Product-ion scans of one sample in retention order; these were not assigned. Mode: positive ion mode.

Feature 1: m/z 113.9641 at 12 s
81.0466 38
82.0543 22
83.0618 62
84.0630 6
93.0465 69
95.0619 13
110.0722 100
111.0737 10

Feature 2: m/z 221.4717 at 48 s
70.0665 5
84.0840 5
91.0563 4
106.0650 4
114.0650 6
119.0394 5
134.0605 100
135.0648 13
136.0754 15
137.0716 5
143.0800 4
148.0409 6
185.1043 5
204.0773 8

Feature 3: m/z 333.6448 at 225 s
95.0595 8
96.0682 14
109.0755 34
122.0574 9
122.0977 8
126.1026 10
148.1064 8
153.0651 20
168.0608 100
169.0616 6
170.0900 22
180.1141 8
190.0999 6
196.0915 7
215.0706 7
224.0962 6
247.1461 10
252.1071 5
276.1682 6
289.1976 8
291.1356 6
323.1152 6

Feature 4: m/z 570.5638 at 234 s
70.0667 40
84.0823 21
86.0980 27
102.0551 14
110.0707 30
120.0800 35
129.1015 100
136.0741 58
141.1011 12
147.0745 15
169.1292 19
181.0951 16
183.1474 28
187.1416 60
197.1245 15
199.1073 12
200.1030 12
209.0919 11
211.1415 17
213.0843 12
215.1331 12
226.1535 15
227.1035 18
235.1188 19
240.1326 11
292.1258 26
363.1631 23
454.2679 12

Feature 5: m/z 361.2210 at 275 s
94.0677 7
96.0686 8
109.0759 26
126.1019 10
150.1259 34
151.1252 4
153.0662 28
164.1413 7
170.0885 14
171.0956 5
180.1077 5
192.1362 6
317.2301 20
318.2359 8
361.2204 100

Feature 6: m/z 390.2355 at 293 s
114.0656 100
115.0681 7
137.0593 33
390.2367 28

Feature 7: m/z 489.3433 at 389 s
110.0716 42
111.0740 6
156.0761 100
157.0791 8
164.0848 7
184.0727 61
192.0690 5
210.0879 19
227.1125 14
292.2591 4
489.3402 22

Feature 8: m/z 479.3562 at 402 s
104.1084 19
124.9993 10
126.1034 5
170.0919 19
184.0725 100
185.0781 5
197.1380 7
224.1014 5
241.1277 32
242.1307 5
299.2552 6
337.2719 8
479.3544 38

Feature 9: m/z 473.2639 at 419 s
184.0725 18
192.9576 4
194.9999 11
210.9657 5
290.9317 5
308.9392 5
313.2720 52
314.2727 8
353.2590 5
415.2177 13
433.2316 100
434.2336 15
449.1982 13
450.1941 8

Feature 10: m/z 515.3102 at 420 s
86.0974 4
104.1072 39
146.9812 16
184.0728 5
313.2718 24
459.2451 100
460.2497 15
478.3252 12
485.7732 5
515.3094 7

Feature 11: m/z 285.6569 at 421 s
86.0973 22
104.1085 49
112.9926 27
118.9214 14
124.9997 26
131.0001 20
135.9231 6
136.9307 53
139.0326 13
149.0105 8
154.9401 31
158.0351 5
162.9469 34
163.0151 4
166.0635 8
172.9547 9
180.9561 31
184.0728 100
185.0762 4
190.9625 6
192.9543 8
198.9672 25
210.9680 14
216.9802 12
226.0173 4
228.9764 5
236.9745 4
240.0325 11

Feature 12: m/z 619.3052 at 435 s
184.0733 3
269.9359 2
287.9476 2
289.9400 3
290.9255 2
291.9384 3
321.2359 3
331.9527 5
351.9589 5
353.9549 4
371.9615 2
373.9613 2
391.9769 2
393.9683 10
413.9759 7
415.9700 7
455.9858 10
457.9839 3
475.9943 11
477.9879 21
478.9825 3
499.3560 3
540.0035 48
541.0024 5
558.0152 18
559.0172 2
619.3057 100

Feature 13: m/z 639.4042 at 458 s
115.0408 4
184.0731 38
341.3040 12
455.3346 42
456.3368 14
524.3687 13
525.3694 6
639.4035 100

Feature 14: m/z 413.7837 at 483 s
86.0981 8
122.0944 4
124.9998 13
138.1283 12
184.0723 100
185.0756 8
307.2747 5
321.2084 4
339.2188 8
351.2624 5

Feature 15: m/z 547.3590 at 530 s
184.0724 11
210.1089 9
282.1737 5
545.3390 11
547.3578 100

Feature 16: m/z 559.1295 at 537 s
184.0723 5
223.0635 3
224.0626 4
225.0597 3
299.0540 3
301.0624 4
339.2880 3
357.0610 4
517.3251 4
557.3310 3
559.1299 100

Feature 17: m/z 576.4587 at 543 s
104.1074 18
124.9988 5
184.0729 100
258.1107 5
562.4207 5
576.4593 33

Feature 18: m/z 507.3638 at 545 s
184.0737 12
264.2670 18
505.3460 11
507.3660 100

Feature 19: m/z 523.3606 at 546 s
184.0724 7
211.0956 3
252.2665 5
264.2688 23
339.2879 8
507.3677 3
521.3418 21
521.3857 8
523.3599 100

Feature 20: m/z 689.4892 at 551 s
109.1011 4
184.0695 20
264.2668 6
341.3036 8
571.3945 13
686.4683 11
687.4753 72
689.4926 100

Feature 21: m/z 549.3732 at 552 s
184.0736 6
209.0787 4
211.0928 4
380.3866 5
411.3822 36
412.3823 7
546.4810 3
547.3579 23
549.3732 100

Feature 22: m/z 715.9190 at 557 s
126.0550 34
138.0545 24
144.0656 36
168.0662 13
184.0735 8
186.0761 50
187.0792 6
204.0865 65
205.0893 6
252.2686 11
264.2681 100
265.2721 21
282.2787 15
407.1653 5
502.4984 7
520.5070 37
521.5086 13

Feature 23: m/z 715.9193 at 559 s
126.0554 31
138.0552 25
144.0655 31
145.0663 4
168.0650 8
184.0723 40
186.0759 54
187.0829 5
204.0864 66
205.0919 7
252.2710 8
264.2690 100
265.2705 16
282.2773 15
407.1659 7
502.4761 5
503.4995 5
520.5065 37
521.5092 13
713.4616 4

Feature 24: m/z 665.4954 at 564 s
184.0723 45
185.0773 7
186.0758 2
313.2734 4
337.2747 3
339.2908 4
353.2324 9
409.2623 4
661.4621 2
662.4651 23
663.4471 35
663.4745 34
665.4945 100

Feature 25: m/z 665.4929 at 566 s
184.0729 30
185.0724 4
313.2725 2
337.2740 2
339.2862 3
353.2276 6
381.1895 3
409.2590 3
503.3439 3
662.4555 15
663.4493 32
665.4927 100

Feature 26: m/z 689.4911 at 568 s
184.0718 13
264.2676 6
339.2896 5
351.2150 5
353.2335 9
407.2353 4
409.2392 4
686.4558 24
686.9551 4
687.4708 47
689.4922 100

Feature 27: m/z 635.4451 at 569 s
119.0869 3
184.0729 28
277.2171 5
339.2892 10
353.1863 8
481.3924 7
482.3930 3
489.3528 7
503.3670 8
615.4960 3
632.4169 4
632.5258 3
633.1494 10
633.4356 25
633.5089 10
635.4465 100

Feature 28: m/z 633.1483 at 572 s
184.0734 12
223.0622 4
224.0665 3
225.0612 3
266.9958 3
277.2151 4
300.0650 3
339.2899 4
355.0674 4
356.0743 5
357.0670 8
358.0636 4
493.4280 4
630.4063 3
631.4080 5
631.4516 5
633.1472 100

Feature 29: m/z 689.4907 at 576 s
142.9395 5
184.0757 11
264.2674 5
264.8474 8
335.2171 10
349.1971 4
352.2179 5
409.2563 6
686.4658 12
687.4759 74
689.4927 100

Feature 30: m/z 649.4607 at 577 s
97.1023 3
142.9389 6
164.9218 3
184.0713 10
213.9306 4
215.9269 3
231.9384 4
264.2685 4
264.8382 4
337.2712 4
339.2966 4
367.2090 8
368.2112 3
489.3556 8
503.3646 6
504.3717 3
517.3475 3
646.4355 7
646.4872 7
647.4565 15
649.4611 100

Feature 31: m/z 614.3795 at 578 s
126.0546 11
138.0553 67
144.0640 12
168.0641 13
186.0761 12
204.0864 16
252.2668 8
264.2669 100
265.2703 21
282.2791 18
490.4980 5
502.4994 6
504.5187 5
520.5066 12
521.5111 5

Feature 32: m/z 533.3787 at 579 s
184.0745 12
195.0990 12
264.2671 8
282.2787 9
531.3721 9
533.3806 100

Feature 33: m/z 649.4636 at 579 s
164.9209 5
184.0737 100
337.2742 5
339.2922 6
453.3495 4
646.4724 12
646.5342 8
647.4791 32
649.4733 13

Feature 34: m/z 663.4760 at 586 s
97.1030 2
184.0720 14
264.2646 6
339.2847 2
351.2094 2
381.2211 6
481.3922 4
482.3904 2
503.3701 8
504.3742 5
660.4470 4
660.4987 4
661.4294 11
661.4649 18
663.4764 100

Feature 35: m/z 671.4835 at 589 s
95.0857 5
135.1157 5
146.9801 7
184.0720 17
335.2208 8
337.2715 6
339.2917 8
341.3094 10
391.2433 5
413.2468 6
467.4096 9
613.3859 6
669.4639 32
669.9313 5
671.4822 100

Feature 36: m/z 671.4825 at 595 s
184.0735 100
335.2193 4
669.4631 4
671.4830 49

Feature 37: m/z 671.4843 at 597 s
184.0730 100
671.4845 16

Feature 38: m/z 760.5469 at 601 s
184.0730 100
185.0780 7
335.2592 5
337.2718 4
601.5162 33
602.5176 11
621.4841 26
622.4861 12
758.5312 4
760.5513 5

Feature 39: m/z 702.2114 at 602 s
149.0437 8
184.0728 69
223.0632 43
224.0638 13
225.0514 13
266.9963 12
281.0515 21
285.0078 29
286.0054 7
297.0804 10
299.0609 41
300.0602 13
341.0163 20
355.0695 100
356.0691 43
357.0715 17
359.0274 41
360.0267 13
361.0234 11
371.1006 26
372.0977 7
429.0889 19
430.0913 11
431.0788 7
515.4603 7
699.4744 9
700.5143 8
700.5838 10

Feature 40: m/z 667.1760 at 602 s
149.0446 32
167.0546 25
184.0709 17
221.0871 26
239.0981 28
264.2695 18
281.0484 16
285.0135 29
299.0607 16
335.2189 28
337.2791 17
341.0193 42
355.0676 21
356.0714 17
359.0272 100
360.0289 33
361.0194 20
391.2467 20
429.0880 28
431.0874 16
663.4772 22
664.4929 40
665.4904 61

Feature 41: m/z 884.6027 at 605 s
184.0733 8
283.0118 1
283.9944 1
305.9811 1
881.6012 1
881.7576 1
882.5667 1
882.7615 1
884.6035 100

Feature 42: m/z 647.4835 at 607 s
184.0741 28
335.2177 7
391.2470 7
644.4637 5
645.4700 51
647.4811 100

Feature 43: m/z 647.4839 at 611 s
184.0729 8
313.2712 3
335.2240 8
339.2954 4
537.3585 3
645.4609 14
647.4839 100

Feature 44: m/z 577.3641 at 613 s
121.0281 7
151.0385 5
167.0343 9
178.0501 5
179.0336 9
197.0473 6
214.0686 4
252.2695 14
264.2683 100
265.2752 18
274.0898 27
282.2753 14
292.1073 6
520.5091 13
521.5076 10
574.4570 4
574.4985 15
575.4192 21
575.5067 8

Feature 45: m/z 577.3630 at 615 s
121.0282 5
167.0332 10
178.0510 5
197.0479 6
214.0730 5
215.0585 5
232.0811 4
252.2696 10
256.0947 4
264.2682 100
265.2696 22
274.0900 20
275.0939 7
282.2811 18
283.2846 7
292.1058 10
490.4957 5
520.5063 13
574.4991 8
575.4305 5

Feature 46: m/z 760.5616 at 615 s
184.0729 100
185.0761 7
601.5160 17
602.5201 12
617.5145 9
757.5034 7
758.5508 4

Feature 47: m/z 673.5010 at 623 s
184.0732 72
335.2179 11
339.2867 3
391.2452 5
671.4864 9
673.5006 100

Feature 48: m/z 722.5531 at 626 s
184.0747 5
719.5383 2
720.5275 3
722.5521 100

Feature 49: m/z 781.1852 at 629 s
184.0734 59
185.0759 9
223.0654 4
281.0537 3
299.0634 5
300.0612 4
301.0612 3
355.0696 9
356.0679 7
357.0684 7
371.1022 3
778.5803 2
779.5320 2
781.1866 100

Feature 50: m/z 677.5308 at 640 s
184.0728 57
264.2701 10
335.2208 5
339.2498 7
391.2498 5
674.5022 19
675.5154 100
677.5331 47

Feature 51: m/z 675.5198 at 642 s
184.0745 46
335.2191 6
377.2661 5
672.4931 7
673.4147 5
673.4939 25
675.5162 100

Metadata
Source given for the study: food metagenome
Instrument: maXis
This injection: food type: Chicken_NS_as_to_part_roasted_broiled_or_baked_NS_as_to_skin_eaten; material: broiler chicken; extract: ethanol; method: C18 RP-UHPLC, positive mode, Bruker maXis Impact; setting: food
Study: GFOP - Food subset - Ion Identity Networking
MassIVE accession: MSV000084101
